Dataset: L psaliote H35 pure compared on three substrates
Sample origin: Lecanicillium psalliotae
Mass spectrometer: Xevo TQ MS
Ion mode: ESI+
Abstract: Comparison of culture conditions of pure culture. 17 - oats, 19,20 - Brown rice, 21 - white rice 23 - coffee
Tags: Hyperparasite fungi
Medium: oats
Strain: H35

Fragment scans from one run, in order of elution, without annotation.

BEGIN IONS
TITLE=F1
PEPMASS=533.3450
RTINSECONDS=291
533.3438 39
518.3401 18
518.2837 20
517.4323 20
517.3435 37
516.4540 27
515.3302 26
371.1803 27
237.1281 21
207.0206 19
184.0723 100
171.1544 23
170.1541 79
120.0885 19
END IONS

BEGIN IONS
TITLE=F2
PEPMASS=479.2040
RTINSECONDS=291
464.2536 34
461.2798 26
448.1153 27
446.3075 70
441.2240 25
425.2260 30
378.0312 30
316.0938 34
315.0958 66
315.0798 100
314.0876 30
269.0429 23
170.1591 26
164.0477 23
END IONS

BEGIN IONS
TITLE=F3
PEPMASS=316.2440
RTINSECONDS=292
299.2773 19
298.2746 99
281.2665 22
280.2633 100
279.0921 4
276.0901 5
276.0742 5
275.0724 21
274.0655 4
262.2503 14
250.2522 10
119.0868 5
81.0700 6
60.0451 5
END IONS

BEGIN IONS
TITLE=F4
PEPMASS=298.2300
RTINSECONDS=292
281.2668 17
280.2640 100
268.2620 19
263.2549 4
262.2523 19
250.2562 11
245.2280 5
135.1176 4
116.0738 4
116.0662 7
95.0873 5
END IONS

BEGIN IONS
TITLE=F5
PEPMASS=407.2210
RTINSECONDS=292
405.1699 9
404.1854 9
370.1790 9
369.1987 12
369.1713 100
368.1937 9
368.1672 24
367.1866 13
367.1532 60
365.1536 24
365.1307 14
349.1469 10
321.1658 9
253.0538 9
END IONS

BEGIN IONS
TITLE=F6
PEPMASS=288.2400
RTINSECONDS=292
273.1961 43
273.1810 100
270.2766 27
250.2536 25
250.0508 40
247.1438 36
247.1266 38
242.2469 80
209.0246 27
175.0732 23
161.0984 24
147.1141 26
122.1336 33
119.0844 33
END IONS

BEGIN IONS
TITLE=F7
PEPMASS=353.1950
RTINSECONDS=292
339.2126 100
337.1886 5
336.2072 6
335.2236 17
335.1770 12
315.1653 4
314.1529 4
313.1576 22
303.1928 5
295.1465 7
293.1303 6
265.1378 8
254.8674 10
173.0988 4
END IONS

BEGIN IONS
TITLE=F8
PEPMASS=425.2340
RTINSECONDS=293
388.1547 6
387.1520 25
386.2265 27
386.1514 16
385.2266 100
385.1548 66
384.1495 6
383.1887 11
383.1518 26
369.1607 6
353.2025 10
351.1615 7
345.1210 6
285.1854 6
END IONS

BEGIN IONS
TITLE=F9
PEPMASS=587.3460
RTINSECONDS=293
569.5245 44
569.3735 71
568.3865 39
554.2735 61
552.1883 44
426.2769 42
367.1514 44
351.0859 56
327.1485 51
317.1564 41
268.0685 37
265.1594 100
213.0532 40
184.1675 60
END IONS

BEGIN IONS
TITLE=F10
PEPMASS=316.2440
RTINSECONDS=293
299.2769 18
298.2759 94
281.2657 22
280.2648 100
268.2620 6
263.2547 4
263.2356 3
262.2540 15
251.2406 4
250.2531 12
135.1189 4
109.1016 4
95.0858 7
60.0446 5
END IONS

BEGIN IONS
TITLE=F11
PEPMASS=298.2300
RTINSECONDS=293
281.2664 17
280.2633 100
279.2332 4
268.2622 19
262.2525 15
261.2233 5
250.2505 9
238.2549 6
116.0703 4
95.0870 5
END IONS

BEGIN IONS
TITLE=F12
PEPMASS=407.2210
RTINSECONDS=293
405.1796 15
404.1773 23
402.1674 5
370.1717 14
369.1714 100
368.1666 20
367.2110 7
367.1754 21
367.1515 31
365.1859 7
365.1488 6
351.1603 9
349.1455 6
325.1672 9
END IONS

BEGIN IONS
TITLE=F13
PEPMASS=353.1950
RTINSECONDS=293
339.2111 100
337.1971 4
335.2178 9
335.1777 6
335.0941 4
313.1589 5
311.0462 6
303.1870 8
296.1537 4
279.2404 5
261.2198 4
254.8709 7
222.1355 5
189.1619 4
END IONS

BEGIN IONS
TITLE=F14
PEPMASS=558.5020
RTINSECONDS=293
542.4835 23
541.4874 15
541.3469 20
540.4700 100
515.0516 15
416.3798 19
359.2188 23
357.3170 28
354.1063 16
324.0896 18
323.0883 46
269.0386 15
200.1674 96
157.0997 18
END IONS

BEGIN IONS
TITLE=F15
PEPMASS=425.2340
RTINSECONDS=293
387.1762 8
387.1513 8
386.2299 13
386.1617 8
385.2271 100
385.1540 31
384.1519 5
383.1862 9
383.1400 11
365.1366 6
353.1951 5
351.1603 7
349.1502 6
170.9979 5
END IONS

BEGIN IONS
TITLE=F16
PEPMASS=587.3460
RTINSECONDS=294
569.3066 17
568.4976 27
547.9406 15
428.2025 14
425.2647 44
352.1629 62
351.1570 100
333.1515 64
312.1104 18
279.1013 19
278.0985 39
266.1580 20
265.1614 28
107.0871 15
END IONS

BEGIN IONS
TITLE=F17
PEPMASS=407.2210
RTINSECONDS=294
404.1794 16
390.2281 17
370.1709 13
369.2097 9
369.1695 100
368.1695 18
367.2108 11
367.1885 9
367.1577 46
365.1365 12
349.1536 10
266.1638 8
265.1581 25
250.1382 13
END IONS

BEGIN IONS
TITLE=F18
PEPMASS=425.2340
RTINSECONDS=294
388.1761 16
387.1897 20
387.1648 83
386.1767 15
385.2257 56
385.1603 100
384.1723 18
383.1497 16
369.1602 17
367.1537 73
350.1516 14
349.1450 51
267.0680 47
227.0423 15
END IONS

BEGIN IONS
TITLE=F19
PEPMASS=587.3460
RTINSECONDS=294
587.3489 32
569.3162 14
545.2573 12
485.1641 12
425.2771 23
385.1556 12
351.1645 100
349.1477 16
333.1515 24
283.1462 26
278.0963 24
265.1620 13
221.0833 12
184.1722 12
END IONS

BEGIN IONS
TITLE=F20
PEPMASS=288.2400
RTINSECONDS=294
273.1838 72
271.1714 100
255.1742 33
253.1583 37
251.0723 34
250.0534 52
247.0426 62
243.1729 56
215.1424 39
183.1238 35
175.0826 38
159.0830 32
157.0995 33
105.0724 44
END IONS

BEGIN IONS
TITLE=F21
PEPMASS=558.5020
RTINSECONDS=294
541.4754 43
540.4707 100
515.1746 24
359.2190 57
357.3210 24
356.3017 16
348.1364 19
287.0426 22
226.2570 16
220.2435 24
201.1763 24
200.1683 75
200.1572 42
161.0970 24
END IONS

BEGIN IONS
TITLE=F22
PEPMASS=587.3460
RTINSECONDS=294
568.5140 15
568.3596 15
389.2625 18
352.1673 22
351.1632 100
333.1641 16
333.1489 40
333.1354 17
323.0949 16
278.0970 40
265.1594 20
257.0548 15
221.0847 30
95.0835 19
END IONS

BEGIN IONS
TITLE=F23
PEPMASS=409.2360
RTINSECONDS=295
370.2018 16
369.1968 100
369.1660 18
368.1589 10
367.1591 68
351.1581 15
350.1523 15
275.1968 11
271.2063 19
269.1908 12
253.1951 17
239.0672 22
237.0215 10
END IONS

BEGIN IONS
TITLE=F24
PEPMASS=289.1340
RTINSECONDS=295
275.2151 42
275.1977 85
273.1866 82
271.1745 100
265.1815 59
253.1612 41
251.0491 45
207.0723 52
187.1152 53
177.0931 42
175.1118 45
159.1178 48
121.1000 49
91.0551 49
END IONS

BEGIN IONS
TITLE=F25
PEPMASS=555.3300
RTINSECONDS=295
538.4764 7
537.4825 32
536.4769 100
530.6298 4
515.1922 4
417.1468 3
369.1922 4
357.3123 9
356.3154 42
339.3098 4
338.2991 5
177.0512 3
170.1539 10
159.1172 4
END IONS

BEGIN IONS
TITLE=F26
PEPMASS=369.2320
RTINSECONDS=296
355.1998 63
331.1642 63
331.1367 89
331.0507 100
329.1167 42
328.1422 54
279.2332 50
277.2141 53
256.0315 62
133.0953 44
113.9754 41
93.0722 43
91.0569 56
79.0545 49
END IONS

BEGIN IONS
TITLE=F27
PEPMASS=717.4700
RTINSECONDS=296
687.1766 52
541.2744 86
505.1344 40
387.1706 80
356.9960 61
349.1450 82
338.2317 76
331.0865 39
323.2113 41
319.2231 43
296.0286 42
241.0555 77
177.0535 100
172.9905 95
END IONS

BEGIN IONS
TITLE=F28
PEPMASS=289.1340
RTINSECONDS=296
271.1831 33
271.1629 38
264.1732 49
251.0458 40
250.2532 100
244.1335 44
215.0869 46
207.0279 33
203.1394 71
155.0672 42
145.1067 60
142.0783 48
135.0813 37
91.0521 33
END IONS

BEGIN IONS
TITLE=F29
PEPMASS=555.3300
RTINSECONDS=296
538.4817 8
537.4804 52
536.4776 100
357.3193 5
356.3158 11
338.3041 2
200.1653 11
170.1527 10
END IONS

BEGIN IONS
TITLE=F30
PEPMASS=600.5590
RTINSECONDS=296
582.5046 78
581.5412 48
564.4775 88
564.4277 91
438.3325 72
437.1631 76
364.0603 57
354.1487 64
342.0805 47
308.0623 63
200.1656 100
192.1069 61
170.1532 66
144.9712 46
END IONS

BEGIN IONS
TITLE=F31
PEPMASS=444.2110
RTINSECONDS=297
428.2837 48
426.3648 49
405.1977 48
386.1460 42
381.1868 40
369.1736 56
369.1561 62
343.2233 36
331.0830 100
329.1629 42
312.1761 70
291.0730 37
246.2151 38
119.0803 48
END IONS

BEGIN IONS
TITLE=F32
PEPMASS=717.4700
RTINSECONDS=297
717.4610 80
623.4592 99
477.2896 57
407.1101 62
370.0645 69
349.1400 63
339.2285 100
338.2342 80
337.1935 55
296.2021 55
212.0477 68
182.1185 90
171.0269 53
156.0980 67
END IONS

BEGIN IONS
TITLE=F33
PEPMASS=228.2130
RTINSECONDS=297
201.0479 79
191.0273 100
187.1417 81
183.1215 68
183.0774 90
170.0617 98
159.1149 86
155.0839 70
148.9867 77
130.0659 85
119.0852 94
110.0600 69
109.1011 64
100.9312 68
END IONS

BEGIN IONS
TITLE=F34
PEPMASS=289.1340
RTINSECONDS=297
274.1824 27
273.1882 22
271.1690 18
263.2075 20
253.1714 18
250.2538 100
250.0663 21
216.1233 18
211.0945 19
211.0665 27
179.1061 20
147.1202 25
130.0788 17
123.0802 20
END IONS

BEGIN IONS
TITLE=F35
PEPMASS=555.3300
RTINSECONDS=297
540.4732 14
538.4772 9
537.4792 59
536.4793 100
515.2134 3
359.2129 4
357.3190 6
356.3174 8
354.3002 3
335.1502 8
333.1463 7
200.1655 8
170.1542 13
145.0295 4
END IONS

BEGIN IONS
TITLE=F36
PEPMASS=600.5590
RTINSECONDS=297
561.0371 100
554.2247 67
499.2064 59
371.2159 64
367.2505 62
352.1961 62
312.0486 71
296.1555 53
267.0834 63
227.1668 74
215.0744 52
184.1709 100
177.0563 54
148.0751 72
END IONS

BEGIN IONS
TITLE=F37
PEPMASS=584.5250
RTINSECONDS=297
584.5164 14
567.4905 6
566.4849 15
352.1652 21
352.1329 11
351.1619 100
334.1640 5
333.1518 37
333.1233 5
279.1107 6
279.0956 6
278.0964 35
260.0845 6
236.0470 9
END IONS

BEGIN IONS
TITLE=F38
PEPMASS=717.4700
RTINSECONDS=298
413.1627 10
389.1795 11
388.1818 20
387.1784 100
386.1823 15
385.1650 10
369.1671 13
368.1614 13
351.1595 12
342.1888 7
241.0509 6
240.0439 13
228.0415 16
196.0564 6
END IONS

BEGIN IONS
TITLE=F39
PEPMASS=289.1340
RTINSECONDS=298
275.2049 56
273.1863 100
272.1803 24
271.1680 25
271.1437 38
251.0706 23
187.1137 24
167.0608 73
159.1185 35
145.1001 45
131.0847 24
129.0708 24
123.0802 30
119.0823 30
END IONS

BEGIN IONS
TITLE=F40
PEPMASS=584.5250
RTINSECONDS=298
566.4812 7
425.1875 5
352.1671 21
352.1347 7
351.1618 100
349.1594 5
334.1552 8
333.1538 39
332.1412 5
315.9896 6
287.1998 5
279.1101 4
279.0940 5
278.0965 36
END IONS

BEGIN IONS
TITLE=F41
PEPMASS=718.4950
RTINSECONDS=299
413.1611 14
408.1573 6
391.1712 7
389.1833 45
389.1329 8
388.1859 15
387.1811 100
387.1296 12
385.1533 10
369.1663 17
342.1776 8
240.0406 9
227.1477 8
196.0214 7
END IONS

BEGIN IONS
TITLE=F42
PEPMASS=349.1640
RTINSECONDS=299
333.1601 67
332.2931 36
332.1958 47
331.1932 55
311.0971 66
307.1776 31
277.2086 40
267.0685 69
266.0292 33
261.2187 87
251.0364 33
192.0128 39
135.1196 100
95.0755 43
END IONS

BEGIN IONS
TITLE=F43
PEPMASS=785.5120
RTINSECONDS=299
581.2358 66
533.2737 35
505.7608 30
447.1940 32
445.2841 73
401.1874 32
376.1755 30
375.1674 100
331.1505 34
321.0061 24
228.0494 25
212.1085 57
212.0954 31
70.0664 32
END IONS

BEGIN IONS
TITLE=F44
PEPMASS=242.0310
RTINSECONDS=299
205.0440 60
204.0386 100
202.0352 59
196.0744 54
189.0852 56
186.1389 73
179.0156 71
173.1347 58
163.0058 92
161.1327 51
153.1369 56
145.1014 95
131.0046 54
105.0673 51
END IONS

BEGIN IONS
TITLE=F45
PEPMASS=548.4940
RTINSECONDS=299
534.3206 14
532.4626 19
531.2854 18
530.4648 53
529.2979 15
519.9144 15
463.3136 22
445.2876 18
393.0929 15
374.0933 17
287.1662 19
254.9990 14
198.0369 15
184.1705 100
END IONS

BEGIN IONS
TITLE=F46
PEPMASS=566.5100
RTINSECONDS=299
551.4968 7
550.4894 20
549.4807 28
548.4788 100
533.2767 2
445.2827 5
331.0729 3
184.1687 12
END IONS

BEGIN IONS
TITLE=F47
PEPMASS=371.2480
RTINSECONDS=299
371.2514 34
356.1820 25
355.1733 34
353.1793 23
334.1547 47
333.2014 46
333.1715 30
333.1555 100
332.1623 23
331.1599 55
331.1371 62
329.1198 25
293.1024 47
149.0934 24
END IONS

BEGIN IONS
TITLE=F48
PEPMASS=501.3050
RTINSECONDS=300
483.2728 45
460.2026 100
460.1813 78
459.1638 58
435.0833 47
418.1719 62
417.1701 65
389.0285 51
372.1765 58
298.1418 61
247.1258 62
188.0697 44
163.1264 43
146.0366 76
END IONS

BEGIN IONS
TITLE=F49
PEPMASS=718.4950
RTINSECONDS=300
631.0272 75
515.2307 38
475.5441 35
413.3090 41
403.1489 37
401.1457 63
400.2509 39
400.1385 100
387.1362 83
384.1199 31
319.3251 55
318.3035 68
311.1209 33
167.0929 33
END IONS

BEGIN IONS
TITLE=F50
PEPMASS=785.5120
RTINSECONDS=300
762.4295 37
715.1455 34
505.3430 27
445.2903 39
412.1772 26
401.1908 52
384.2118 24
376.1600 42
375.1693 32
336.9254 23
318.3002 100
212.1016 56
160.0755 24
141.0967 24
END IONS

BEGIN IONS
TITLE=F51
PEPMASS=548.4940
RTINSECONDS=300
532.4734 15
531.4677 40
530.4647 100
513.2313 16
511.1767 5
507.1230 12
445.2986 7
355.1020 8
336.2148 5
271.0859 5
234.1482 6
229.1332 6
184.1695 63
88.0760 5
END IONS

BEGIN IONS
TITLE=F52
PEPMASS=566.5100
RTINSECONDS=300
551.4974 32
550.4940 92
550.4245 2
549.4781 34
548.4780 100
534.4153 3
366.2323 2
331.0834 5
184.1689 14
182.1560 2
END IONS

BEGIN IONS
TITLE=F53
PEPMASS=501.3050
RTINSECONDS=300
486.3002 41
485.3201 35
462.2829 34
346.1880 64
343.1797 38
287.1227 37
285.0443 68
255.0562 51
238.0639 42
200.9998 100
194.1208 32
145.0569 37
135.0799 32
130.0711 74
END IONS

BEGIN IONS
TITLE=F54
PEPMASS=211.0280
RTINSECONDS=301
193.0798 11
179.0058 4
173.1763 8
172.1714 100
171.0818 4
169.9854 4
169.0686 8
167.0653 4
167.0519 7
140.0534 7
131.9286 13
129.0745 6
121.0657 7
96.9622 14
END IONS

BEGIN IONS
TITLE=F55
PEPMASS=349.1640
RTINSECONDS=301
335.1833 53
331.1836 52
331.1535 53
323.1057 54
322.1754 51
319.0978 100
303.1336 70
291.1518 58
286.2995 97
267.0670 95
201.0403 93
185.0173 57
167.0608 59
158.0013 56
END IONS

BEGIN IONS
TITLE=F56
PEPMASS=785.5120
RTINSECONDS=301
745.4182 27
631.4457 36
582.9310 33
582.1158 34
514.9619 24
456.1589 55
424.0788 54
373.2031 31
367.1469 23
327.1752 23
318.3049 100
213.0835 26
197.0451 27
177.0638 75
END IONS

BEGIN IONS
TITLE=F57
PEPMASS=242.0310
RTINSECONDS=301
225.1276 47
212.0207 47
202.0490 43
187.1473 62
186.0896 56
182.0961 66
175.0971 73
169.0664 53
163.0019 46
159.1143 82
159.0935 100
155.0714 41
145.1029 86
145.0660 42
END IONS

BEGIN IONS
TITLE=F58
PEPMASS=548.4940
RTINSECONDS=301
532.4532 21
532.3098 21
531.4604 25
530.4964 31
530.4655 100
530.2249 17
529.2762 18
390.1091 16
293.2019 15
184.1774 20
184.1644 26
170.1640 18
170.1518 21
136.0715 15
END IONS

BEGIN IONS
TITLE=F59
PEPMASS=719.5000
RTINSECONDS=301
389.1844 25
388.1838 18
387.1942 24
387.1747 100
386.1785 8
369.1600 13
329.1593 11
327.1870 10
327.1580 39
326.1902 31
309.1545 32
253.1946 13
244.0383 14
182.0400 9
END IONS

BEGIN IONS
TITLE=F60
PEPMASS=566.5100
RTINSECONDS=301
551.4985 41
550.4947 100
549.4810 24
548.4778 66
547.4576 4
541.3257 3
527.1071 5
483.0691 6
331.0818 8
313.1087 4
293.0736 4
205.0799 6
184.1681 20
107.0852 3
END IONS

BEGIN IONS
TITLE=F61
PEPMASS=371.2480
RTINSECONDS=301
353.1969 16
334.1625 18
333.1672 30
333.1509 100
332.1417 43
331.1672 16
331.1390 73
330.1328 20
329.1142 21
293.0818 19
291.0830 23
279.2331 16
190.0939 17
186.0946 20
END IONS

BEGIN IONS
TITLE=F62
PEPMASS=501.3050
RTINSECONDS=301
485.3296 46
474.0069 38
467.2277 52
447.3153 87
341.2368 100
341.2215 97
338.1277 47
329.1848 35
291.2226 39
285.1771 45
278.2139 56
277.2180 54
200.1619 62
165.0912 44
END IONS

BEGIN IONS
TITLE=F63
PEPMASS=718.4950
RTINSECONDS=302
389.1789 21
388.1869 13
387.1782 100
386.1904 12
371.1783 10
370.1843 14
369.1615 15
327.1595 27
326.1871 47
309.1495 24
244.0439 27
226.0249 9
182.0374 18
139.9959 11
END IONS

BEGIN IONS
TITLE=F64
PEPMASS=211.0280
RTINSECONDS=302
183.1162 22
181.1031 19
173.1738 28
172.1710 100
171.0282 15
170.9929 68
169.0280 18
153.0949 20
141.0772 15
131.9339 17
124.9873 18
113.0425 19
96.9613 24
88.0672 21
END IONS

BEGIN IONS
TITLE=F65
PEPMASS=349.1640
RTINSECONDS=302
332.2419 19
313.1837 16
309.1237 35
307.0988 34
279.2366 18
275.0226 19
270.0903 16
269.0876 20
267.0701 36
211.0322 20
199.0512 19
185.0697 36
185.0105 41
167.0598 100
END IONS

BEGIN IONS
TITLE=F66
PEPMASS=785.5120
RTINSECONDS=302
770.1713 50
749.4195 85
474.1742 64
461.1544 82
456.1485 45
455.2304 72
418.2213 69
381.1351 52
282.0703 100
267.1455 80
229.9807 45
198.1460 64
149.0085 50
127.0441 70
END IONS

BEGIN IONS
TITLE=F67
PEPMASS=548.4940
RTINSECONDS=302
531.4572 12
530.4664 48
507.0722 10
421.2234 13
372.1843 10
351.1557 11
348.2794 10
315.1489 12
217.1223 10
200.1616 17
193.1140 14
185.1739 43
184.1686 100
171.1151 17
END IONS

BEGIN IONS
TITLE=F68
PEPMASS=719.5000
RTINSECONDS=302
704.2040 34
591.2695 62
590.2587 100
415.2336 33
406.1084 79
393.2573 76
387.2316 51
385.2633 34
373.1655 54
353.1709 36
282.0600 43
198.1486 66
179.1059 42
169.1054 63
END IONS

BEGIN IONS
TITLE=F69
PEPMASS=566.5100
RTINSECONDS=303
554.6654 3
551.4965 23
550.4910 100
549.4769 18
548.4783 41
548.2474 3
271.2434 4
185.1764 4
184.1667 10
END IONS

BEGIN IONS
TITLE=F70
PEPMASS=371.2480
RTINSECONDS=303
371.2501 3
334.1503 10
333.2009 2
333.1515 100
332.1565 10
332.1380 3
331.1611 6
331.1341 19
330.1321 3
329.1202 7
291.1147 2
187.0163 3
END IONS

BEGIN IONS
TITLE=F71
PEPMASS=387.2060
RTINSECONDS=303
349.1627 5
347.1294 6
285.1639 9
262.1304 16
261.1278 100
243.1168 17
184.0969 19
159.0587 26
142.0878 13
132.0473 4
130.0862 4
127.1134 4
114.0381 7
99.0564 16
END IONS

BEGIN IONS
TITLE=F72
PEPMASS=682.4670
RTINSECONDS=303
372.1781 4
371.1720 27
370.1745 10
369.1726 54
368.1729 7
353.1951 4
351.1595 10
333.1511 3
240.0778 5
239.0688 20
238.0655 100
220.0588 4
170.0032 7
155.9877 12
END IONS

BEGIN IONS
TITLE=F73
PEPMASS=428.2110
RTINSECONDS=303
410.2179 38
409.2136 100
353.1507 32
303.1941 17
297.1605 70
270.1932 32
269.1914 61
269.1781 20
END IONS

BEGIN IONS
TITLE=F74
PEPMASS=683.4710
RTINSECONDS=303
371.1739 42
370.1752 12
369.1737 46
353.2006 5
352.1611 5
351.1713 7
351.1483 7
239.0704 24
238.0659 100
236.0477 5
220.0569 6
213.9883 5
170.0004 5
155.9855 8
END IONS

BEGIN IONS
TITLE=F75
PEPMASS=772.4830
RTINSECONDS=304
461.1598 95
459.1591 100
441.1542 40
387.2311 51
374.7585 29
371.1733 82
369.1765 52
351.1806 29
317.0471 34
315.0462 29
314.0267 34
307.1977 27
275.1754 38
229.9767 29
END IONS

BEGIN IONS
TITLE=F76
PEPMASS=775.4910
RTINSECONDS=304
759.4420 22
471.1375 20
469.5456 32
463.1624 53
462.1681 26
461.1617 88
430.1331 25
371.1722 100
351.1605 21
318.0524 28
317.0466 40
289.0335 23
260.9777 22
238.0663 33
END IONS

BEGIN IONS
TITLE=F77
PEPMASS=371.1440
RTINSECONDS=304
356.2245 10
345.1299 23
334.1555 9
333.1697 27
333.1494 52
332.1383 18
331.1820 14
331.1527 19
331.1315 12
227.1272 11
173.0821 100
155.0723 41
145.1007 16
111.0456 22
END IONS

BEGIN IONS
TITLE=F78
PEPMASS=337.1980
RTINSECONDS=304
321.2108 50
320.2586 82
311.1045 46
309.1615 51
309.0979 69
307.0943 100
299.1919 71
297.1339 56
295.1212 50
269.1845 50
259.0224 64
154.9789 46
153.0858 97
135.1181 48
END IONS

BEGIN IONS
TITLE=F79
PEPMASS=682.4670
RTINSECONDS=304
633.3070 15
489.2475 14
371.2137 17
371.1705 55
369.1670 60
353.2026 49
353.1759 11
352.1575 12
351.1436 14
350.1583 14
239.0692 29
238.0643 100
199.1213 13
170.0001 11
END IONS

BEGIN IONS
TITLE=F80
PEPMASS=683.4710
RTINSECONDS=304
457.1135 22
391.1441 15
373.1684 16
372.1721 16
371.2090 16
371.1747 62
369.1755 31
369.1196 24
353.1981 44
353.1609 15
352.1789 14
351.1606 24
239.0727 16
238.0670 100
END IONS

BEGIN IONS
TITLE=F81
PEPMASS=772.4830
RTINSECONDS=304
725.2664 72
671.4303 100
579.3066 66
493.1582 75
487.5032 69
461.1650 66
459.1698 80
441.1571 61
383.1064 79
373.1104 63
368.1730 62
339.2112 74
317.0855 75
177.0607 90
END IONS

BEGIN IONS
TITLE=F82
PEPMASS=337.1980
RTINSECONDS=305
321.1989 30
321.1772 53
318.2405 88
313.2538 35
305.1734 31
303.1979 100
295.1487 32
277.0928 30
254.0548 30
196.1423 41
147.1221 33
133.0988 41
119.0816 32
101.9853 71
END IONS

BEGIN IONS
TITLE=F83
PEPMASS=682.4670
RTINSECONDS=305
666.4445 11
385.1850 11
373.1671 22
371.1777 43
370.1729 11
369.1729 56
368.1638 11
353.1971 13
345.1122 11
252.0648 28
239.0741 14
238.0663 100
234.0503 12
155.9868 13
END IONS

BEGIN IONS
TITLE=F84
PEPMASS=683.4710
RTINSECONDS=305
527.2595 26
448.3553 19
372.1803 33
371.2179 20
371.1787 76
369.1731 58
369.1513 27
353.2024 37
351.1545 53
350.1617 23
306.1009 22
253.0818 19
239.0675 42
238.0650 100
END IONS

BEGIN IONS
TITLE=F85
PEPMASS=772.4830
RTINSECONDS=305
655.4778 41
618.2228 45
577.2567 41
537.1391 48
474.0874 36
415.1659 100
405.1421 35
369.1612 69
349.1501 65
348.1447 42
347.2218 37
254.9522 39
238.0775 36
201.1339 38
END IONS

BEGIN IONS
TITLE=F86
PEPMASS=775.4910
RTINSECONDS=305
691.2202 35
476.1877 33
417.1726 28
417.1516 29
415.1730 38
415.1548 100
369.1707 42
351.1655 28
325.2217 35
281.0757 33
242.0093 35
238.0726 45
177.0554 28
168.1435 34
END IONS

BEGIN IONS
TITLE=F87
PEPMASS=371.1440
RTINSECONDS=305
345.0940 26
333.1880 26
333.1533 100
332.1633 43
332.1462 54
331.1622 53
331.1445 62
331.0886 29
330.1362 46
329.1947 32
215.0911 33
173.1365 29
173.0857 34
155.0715 27
END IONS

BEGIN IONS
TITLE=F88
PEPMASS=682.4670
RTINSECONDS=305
682.4589 30
665.3527 24
661.3558 31
384.1620 25
373.1728 34
371.1687 54
369.1814 29
369.1377 23
367.1554 21
354.1978 32
353.1940 36
352.1650 20
239.0630 24
238.0628 100
END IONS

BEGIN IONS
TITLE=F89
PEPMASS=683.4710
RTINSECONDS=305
674.4455 32
650.2830 34
527.0029 27
408.1671 29
381.1761 24
373.1685 28
371.1780 100
369.1667 79
354.1964 30
338.2120 27
315.1802 25
309.1107 31
239.0743 33
238.0679 55
END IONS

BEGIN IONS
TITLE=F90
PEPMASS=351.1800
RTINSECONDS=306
335.2165 54
335.1806 100
333.2134 43
291.0929 48
END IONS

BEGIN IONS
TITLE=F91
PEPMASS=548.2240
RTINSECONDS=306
548.2192 16
533.4864 6
532.4802 25
531.2048 13
387.1822 13
378.0974 9
377.1009 24
376.0976 100
370.1780 8
369.1723 30
358.0879 9
351.1616 22
235.9799 11
217.9677 11
END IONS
